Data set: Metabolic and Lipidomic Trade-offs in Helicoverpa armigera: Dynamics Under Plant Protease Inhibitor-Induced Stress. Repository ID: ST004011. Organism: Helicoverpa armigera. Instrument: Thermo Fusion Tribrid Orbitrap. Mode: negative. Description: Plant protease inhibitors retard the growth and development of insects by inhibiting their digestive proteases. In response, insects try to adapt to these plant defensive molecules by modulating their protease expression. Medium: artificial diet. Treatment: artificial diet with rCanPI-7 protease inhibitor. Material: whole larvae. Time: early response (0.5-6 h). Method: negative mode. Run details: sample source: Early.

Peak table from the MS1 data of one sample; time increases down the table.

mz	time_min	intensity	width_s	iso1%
733.4869	2.45	1.6e4	11	-
543.3295	2.45	1.3e4	11	-
507.2178	2.48	6.7e4	12	28
567.2723	2.48	4.7e4	12	41
552.2174	2.48	3.8e4	20	33
492.3093	2.48	3.7e4	12	27
535.2069	2.48	1.5e4	16	-
409.7438	2.48	1.4e4	9	-
521.2866	2.48	1.4e4	11	-
505.2603	2.48	1.3e4	28	-
476.2252	2.48	1.3e4	9	-
594.2284	2.48	1.1e4	11	-
701.4778	2.48	1.1e4	12	-
531.3210	2.48	1.1e4	14	-
580.3354	2.48	1.1e4	14	-
906.5624	2.51	6.1e4	20	61
783.5366	2.51	4.5e4	14	50
533.3370	2.51	2.9e4	14	26
930.5864	2.51	2.8e4	16	49
837.5750	2.51	1.3e4	16	56
536.2193	2.51	1.3e4	18	-
530.3359	2.51	9.4e3	16	-
994.6153	2.54	4.6e4	18	-
407.3152	2.54	3.0e4	18	27
485.3033	2.54	2.1e4	25	-
1004.6188	2.54	1.7e4	18	-
622.2095	2.54	1.1e4	37	-
963.5749	2.54	1.1e4	20	-
461.2678	2.54	1.0e4	20	-
407.3099	2.57	9.0e4	12	13
407.3199	2.57	2.3e4	14	36
522.3046	2.57	1.4e4	18	-
485.3002	2.57	1.4e4	14	-
476.3349	2.57	1.2e4	7	-
297.2521	2.57	1.1e4	20	-
491.2546	2.57	1.0e4	20	-
623.3215	2.60	5.5e4	27	-
464.2797	2.60	5.3e4	20	34
974.5494	2.60	2.6e4	20	-
537.2516	2.60	1.9e4	28	-
1021.5544	2.60	1.7e4	23	56
522.3082	2.60	1.5e4	23	-
337.2060	2.63	2.8e4	21	-
504.2733	2.63	2.1e4	14	24
488.2928	2.63	2.0e4	32	-
1062.6026	2.63	1.6e4	20	-
590.2601	2.63	1.2e4	35	-
483.2726	2.66	3.7e4	28	24
560.2441	2.66	2.7e4	41	25
284.2237	2.66	1.9e4	14	-
816.5773	2.66	1.8e4	16	-
1199.5757	2.66	1.7e4	20	-
574.2566	2.66	1.6e4	37	-
857.5720	2.66	1.2e4	14	-
1053.5731	2.66	1.2e4	20	46
548.3015	2.66	1.1e4	12	-
1130.5878	2.66	1.0e4	20	-
343.2858	2.69	6.8e4	14	17
1131.5890	2.69	6.2e4	27	52
606.2374	2.69	5.5e4	44	28
1043.5363	2.69	3.3e4	23	53
585.3056	2.69	2.6e4	25	26
365.2312	2.69	2.1e4	21	-
624.3250	2.69	1.8e4	27	-
485.2618	2.69	1.7e4	16	-
1111.5230	2.69	1.7e4	20	52
716.2808	2.69	1.5e4	25	-
492.2700	2.69	1.2e4	23	-
658.2469	2.69	1.2e4	28	-
591.3510	2.69	1.1e4	28	-
543.2670	2.72	6.5e4	25	-
674.2248	2.72	4.0e4	21	29
762.2776	2.72	2.8e4	21	-
560.3378	2.72	2.5e4	16	-
590.2723	2.72	2.1e4	20	31
417.2861	2.72	2.0e4	20	34
506.2897	2.72	1.8e4	12	-
898.2520	2.72	1.6e4	20	-
536.2356	2.72	1.4e4	20	-
542.2517	2.72	1.3e4	20	-
596.2392	2.72	1.1e4	20	-
442.1672	2.72	1.0e4	18	-
605.2385	2.72	9.6e3	25	-
395.2918	2.75	6.7e4	16	26
622.2902	2.75	3.0e4	25	30
665.2936	2.75	2.4e4	39	28
582.3183	2.75	2.3e4	27	-
628.2283	2.75	2.1e4	23	-
690.2777	2.75	1.9e4	20	40
431.3165	2.75	1.4e4	12	-
561.2577	2.75	1.3e4	21	-
653.3024	2.75	1.3e4	18	-
664.2263	2.75	1.0e4	21	-
433.2186	2.75	9.9e3	14	-
465.2502	2.75	9.2e3	28	-
534.2373	2.78	3.5e4	23	-
604.3317	2.78	2.6e4	27	38
670.2129	2.78	2.0e4	18	-
622.3427	2.78	1.9e4	32	-
609.3301	2.78	1.5e4	14	-
